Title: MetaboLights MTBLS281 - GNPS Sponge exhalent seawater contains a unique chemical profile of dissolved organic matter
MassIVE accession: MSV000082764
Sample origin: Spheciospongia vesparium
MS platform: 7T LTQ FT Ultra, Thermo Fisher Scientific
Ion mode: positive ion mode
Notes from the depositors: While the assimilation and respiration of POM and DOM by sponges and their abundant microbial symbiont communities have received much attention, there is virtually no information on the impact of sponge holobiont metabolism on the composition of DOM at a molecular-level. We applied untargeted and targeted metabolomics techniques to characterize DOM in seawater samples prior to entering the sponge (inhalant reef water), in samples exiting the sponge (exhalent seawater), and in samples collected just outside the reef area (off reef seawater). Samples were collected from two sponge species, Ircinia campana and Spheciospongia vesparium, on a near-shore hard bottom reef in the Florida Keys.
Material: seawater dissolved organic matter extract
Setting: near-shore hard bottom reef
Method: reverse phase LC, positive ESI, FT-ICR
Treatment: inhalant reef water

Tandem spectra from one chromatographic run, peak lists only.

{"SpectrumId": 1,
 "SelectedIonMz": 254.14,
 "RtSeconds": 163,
 "peak_mz": [244.9323,237.0363,236.0895,235.0743,226.0135,218.1034,211.9678,210.0184,209.0498,208.0070,207.0421,198.1744,194.9962,194.1067,193.0550,191.9643,190.9979,190.0302,180.9938,180.0128,165.9771,142.0886],
 "i": [0.03,0.12,1.00,0.07,0.04,0.06,0.03,0.12,0.05,0.23,0.02,0.03,0.05,0.08,0.03,0.03,0.03,0.05,0.02,0.03,0.02,0.02]}

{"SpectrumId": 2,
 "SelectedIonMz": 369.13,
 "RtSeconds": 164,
 "peak_mz": [359.9324,352.0931,351.0392,350.1637,340.1548,334.2336,333.0456,332.1328,326.1471,325.1724,324.1606,323.0795,322.2059,310.0737,309.0789,308.0186,307.0798,306.1999,304.9608,295.1619,287.1083,280.0198],
 "i": [0.03,0.34,1.00,0.34,0.03,0.06,0.13,0.05,0.04,0.15,0.09,0.16,0.05,0.04,0.05,0.06,0.10,0.04,0.05,0.03,0.03,0.03]}

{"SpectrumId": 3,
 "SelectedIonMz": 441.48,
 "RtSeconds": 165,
 "peak_mz": [432.6650,425.2607,424.1067,423.0539,414.1297,413.2249,406.1901,405.0263,398.0308,397.1901,396.0395,395.1324,382.1278,381.2462,380.1205,379.1847,378.1577,354.0885,353.1699,352.1698,342.1442,335.2849],
 "i": [0.03,0.06,0.58,1.00,0.03,0.03,0.11,0.11,0.10,0.17,0.13,0.15,0.05,0.07,0.05,0.06,0.04,0.02,0.05,0.03,0.03,0.03]}

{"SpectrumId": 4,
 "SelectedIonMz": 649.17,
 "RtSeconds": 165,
 "peak_mz": [640.3314,632.1478,631.1628,630.2280,620.7101,613.1451,605.2092,604.3688,590.3932,588.1313,587.4677,586.0662,551.2964,517.3636,495.2350,487.9967,473.2321,466.1526,433.3652,386.2657,378.2985,258.3134],
 "i": [0.05,0.20,1.00,0.28,0.06,0.27,0.33,0.04,0.05,0.09,0.05,0.04,0.09,0.04,0.05,0.04,0.06,0.04,0.04,0.05,0.04,0.04]}

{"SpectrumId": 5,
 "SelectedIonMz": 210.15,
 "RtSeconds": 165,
 "peak_mz": [195.0732,192.9893,192.0174,182.0238,180.0859,178.9705,178.1588,173.9836,168.1223,167.2190,166.1165,165.0052,164.0283,154.0420,152.0325,150.9005,150.0270,148.0393,146.9931,136.1316,124.0970,110.0320],
 "i": [0.04,0.18,1.00,0.20,0.04,0.03,0.05,0.03,0.08,0.03,0.18,0.07,0.33,0.07,0.04,0.05,0.33,0.09,0.03,0.05,0.07,0.04]}

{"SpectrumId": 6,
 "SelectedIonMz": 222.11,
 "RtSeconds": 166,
 "peak_mz": [207.1453,205.0568,204.0495,203.0701,194.0412,193.0712,190.1887,179.9718,179.0271,178.0702,177.0316,176.0403,164.0290,163.0209,162.0780,161.1653,159.9989,152.0711,147.9898,147.0527,135.9060,133.9738],
 "i": [0.07,0.14,1.00,0.06,0.11,0.03,0.03,0.07,0.05,0.17,0.07,0.20,0.08,0.06,0.06,0.04,0.06,0.03,0.04,0.02,0.03,0.03]}

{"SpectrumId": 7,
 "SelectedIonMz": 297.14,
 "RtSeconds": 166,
 "peak_mz": [280.0268,279.1137,278.0917,269.0555,265.1062,261.1354,260.1372,254.1465,253.0845,252.1205,250.9942,250.0913,238.2304,237.0028,236.0205,235.1295,234.2128,233.1803,223.0516,220.9990,211.1729,207.0423],
 "i": [0.20,1.00,0.18,0.07,0.03,0.09,0.06,0.03,0.19,0.09,0.15,0.05,0.07,0.05,0.05,0.05,0.04,0.04,0.03,0.03,0.03,0.03]}

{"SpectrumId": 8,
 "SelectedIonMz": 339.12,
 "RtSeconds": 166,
 "peak_mz": [339.1189,321.9920,321.0716,320.1639,311.2119,309.1664,308.1598,303.0391,295.1164,294.0781,293.1373,292.1912,280.1951,279.1632,278.1075,277.0907,275.9915,275.0681,266.9710,250.0885,249.2228,235.0658],
 "i": [0.03,0.18,1.00,0.16,0.04,0.02,0.02,0.10,0.15,0.08,0.14,0.05,0.05,0.05,0.05,0.12,0.03,0.04,0.02,0.02,0.02,0.03]}

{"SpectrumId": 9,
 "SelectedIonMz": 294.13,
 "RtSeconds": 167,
 "peak_mz": [284.9596,277.0041,276.0418,275.0744,266.1328,258.0431,252.1658,250.1206,249.0115,248.0859,247.0616,236.1221,235.1616,234.0278,233.0187,232.0166,229.9540,220.1333,218.1049,206.0667,204.1678,176.0133],
 "i": [0.05,0.30,1.00,0.19,0.09,0.10,0.04,0.22,0.11,0.21,0.04,0.04,0.03,0.11,0.06,0.10,0.05,0.06,0.04,0.04,0.04,0.03]}

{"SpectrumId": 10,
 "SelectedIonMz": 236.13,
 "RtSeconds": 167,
 "peak_mz": [227.2404,219.0399,218.1111,208.1310,206.0820,204.9789,204.0284,200.1258,193.9956,191.9760,191.0318,190.0433,180.0663,176.1570,175.0849,174.1892,172.1921,164.0701,161.9746,150.0686,136.1366,132.0344],
 "i": [0.04,0.12,1.00,0.08,0.04,0.03,0.06,0.05,0.06,0.18,0.04,0.18,0.02,0.10,0.02,0.05,0.03,0.03,0.04,0.04,0.02,0.02]}

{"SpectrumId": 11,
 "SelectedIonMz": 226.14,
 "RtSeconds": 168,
 "peak_mz": [226.1400,217.0253,209.0277,208.0108,198.1182,190.1529,184.1553,182.1018,181.1484,180.0961,178.1099,168.0746,167.1444,166.1016,164.1559,152.0379,151.0522,150.1183,140.1077,138.0747,136.0655],
 "i": [0.29,0.02,0.12,1.00,0.10,0.06,0.06,0.06,0.04,0.19,0.02,0.04,0.03,0.09,0.05,0.03,0.03,0.02,0.02,0.03,0.02]}

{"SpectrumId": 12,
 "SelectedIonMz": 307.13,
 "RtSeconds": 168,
 "peak_mz": [290.0623,289.0596,288.0256,279.0533,272.0786,271.0663,270.2260,264.1240,263.1766,262.1713,261.0849,260.1198,248.1134,247.0164,246.1162,245.1734,243.0302,235.0712,232.1234,219.1703,218.1507,217.0621],
 "i": [0.31,1.00,0.17,0.05,0.05,0.09,0.04,0.08,0.19,0.11,0.16,0.04,0.08,0.06,0.13,0.06,0.05,0.04,0.04,0.04,0.04,0.05]}
